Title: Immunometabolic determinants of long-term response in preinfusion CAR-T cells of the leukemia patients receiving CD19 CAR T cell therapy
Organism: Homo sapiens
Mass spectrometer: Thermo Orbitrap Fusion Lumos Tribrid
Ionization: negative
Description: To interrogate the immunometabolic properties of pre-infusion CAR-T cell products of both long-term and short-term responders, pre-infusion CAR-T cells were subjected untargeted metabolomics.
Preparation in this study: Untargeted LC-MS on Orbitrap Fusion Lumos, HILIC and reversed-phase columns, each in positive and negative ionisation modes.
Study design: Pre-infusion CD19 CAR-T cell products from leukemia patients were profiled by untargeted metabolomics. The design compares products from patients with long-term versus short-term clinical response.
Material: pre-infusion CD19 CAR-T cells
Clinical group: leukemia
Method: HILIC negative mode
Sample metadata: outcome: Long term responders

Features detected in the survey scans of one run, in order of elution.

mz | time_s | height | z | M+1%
432.9536 | 250 | 8.0e4 | 1 | 33
135.0341 | 250 | 3.0e4 | - | -
211.0976 | 251 | 3.4e4 | - | -
241.1806 | 251 | 3.0e4 | - | -
260.9967 | 253 | 3.5e4 | - | -
113.9943 | 253 | 3.3e4 | - | -
123.0873 | 253 | 3.1e4 | - | -
341.9659 | 253 | 1.5e5 | - | -
82.0298 | 253 | 6.4e4 | - | -
116.9344 | 254 | 7.8e4 | - | -
223.9539 | 254 | 3.7e4 | - | -
112.9903 | 256 | 4.8e4 | - | -
135.0372 | 256 | 3.5e4 | - | -
227.1649 | 256 | 3.2e4 | - | -
202.1317 | 256 | 2.7e4 | - | -
135.0359 | 256 | 4.4e4 | - | -
202.0580 | 257 | 1.3e5 | - | -
177.0205 | 257 | 2.8e4 | - | -
744.5561 | 257 | 2.8e4 | - | -
115.0400 | 258 | 2.9e5 | - | -
85.0065 | 258 | 3.3e4 | - | -
242.9664 | 259 | 1.4e5 | - | -
748.5295 | 259 | 6.0e4 | 1 | 49
202.1057 | 259 | 5.9e4 | - | -
750.5447 | 259 | 5.6e4 | - | -
271.2277 | 259 | 4.0e4 | - | -
89.8136 | 259 | 3.2e4 | - | -
291.9696 | 259 | 3.2e4 | - | -
475.9655 | 259 | 2.8e4 | - | -
115.0400 | 260 | 3.0e5 | - | -
746.5151 | 260 | 3.8e4 | - | -
121.0295 | 260 | 2.8e5 | - | -
116.0254 | 261 | 1.8e5 | - | -
722.5142 | 261 | 9.7e4 | 1 | 54
790.5615 | 261 | 9.4e4 | 1 | 44
202.4721 | 261 | 6.3e4 | - | -
199.0215 | 261 | 3.0e4 | - | -
202.0464 | 262 | 5.6e4 | - | -
236.9711 | 262 | 1.2e5 | - | -
201.6826 | 262 | 7.9e4 | 3 | 35
178.0510 | 262 | 4.2e4 | - | -
202.8091 | 263 | 5.6e4 | - | -
202.0366 | 263 | 4.9e4 | - | -
201.0260 | 263 | 4.5e4 | - | -
235.9735 | 263 | 3.6e4 | - | -
405.8921 | 263 | 3.0e4 | - | -
202.0612 | 263 | 2.6e5 | - | -
178.2926 | 263 | 3.6e4 | - | -
253.1445 | 263 | 2.7e4 | - | -
201.6853 | 264 | 7.7e4 | 3 | 36
248.0397 | 264 | 3.2e4 | - | -
202.0931 | 265 | 2.8e5 | - | -
121.0295 | 265 | 2.7e5 | - | -
85.0064 | 265 | 3.5e4 | - | -
764.5246 | 265 | 3.3e4 | - | -
218.0065 | 265 | 2.8e4 | - | -
766.5404 | 265 | 7.2e4 | 1 | 48
293.0028 | 265 | 4.0e4 | - | -
278.9871 | 268 | 3.4e4 | - | -
121.0295 | 268 | 2.5e5 | - | -
202.0995 | 268 | 1.3e5 | - | -
243.8992 | 268 | 7.7e4 | - | -
742.5404 | 268 | 3.7e4 | 1 | 52
197.0430 | 268 | 3.6e4 | - | -
237.9504 | 268 | 3.5e4 | - | -
125.9000 | 268 | 3.3e4 | - | -
119.9470 | 269 | 2.7e4 | - | -
219.9772 | 269 | 4.0e4 | - | -
85.0066 | 269 | 3.0e4 | - | -
115.0400 | 270 | 2.6e5 | - | -
124.9840 | 270 | 6.5e4 | - | -
245.8947 | 271 | 3.7e4 | - | -
162.9560 | 271 | 3.2e4 | - | -
202.0546 | 272 | 7.7e4 | - | -
326.1106 | 272 | 5.9e4 | - | -
202.0609 | 272 | 1.7e5 | - | -
202.4756 | 272 | 7.2e4 | - | -
200.0570 | 273 | 4.0e4 | - | -
85.9996 | 273 | 3.2e4 | - | -
225.9265 | 274 | 4.7e4 | - | -
339.9272 | 274 | 3.5e4 | - | -
110.0248 | 275 | 8.3e4 | - | -
202.0435 | 275 | 3.8e4 | - | -
178.2923 | 275 | 3.3e4 | - | -
199.1710 | 275 | 3.1e4 | - | -
93.0094 | 276 | 1.6e5 | - | -
708.4465 | 277 | 2.8e4 | - | -
92.0254 | 277 | 2.1e5 | - | -
154.0986 | 277 | 9.5e4 | - | -
303.0833 | 277 | 8.8e4 | - | -
121.0295 | 278 | 2.6e5 | - | -
357.0551 | 278 | 2.4e5 | 1 | 13
135.0356 | 278 | 4.8e4 | - | -
366.1533 | 278 | 4.0e4 | - | -
112.9992 | 279 | 2.7e5 | 1 | 5
245.0666 | 279 | 2.8e4 | - | -
220.0085 | 279 | 5.6e4 | - | -
364.0635 | 279 | 4.4e4 | - | -
202.0378 | 279 | 3.7e4 | - | -
92.0254 | 280 | 2.4e5 | - | -
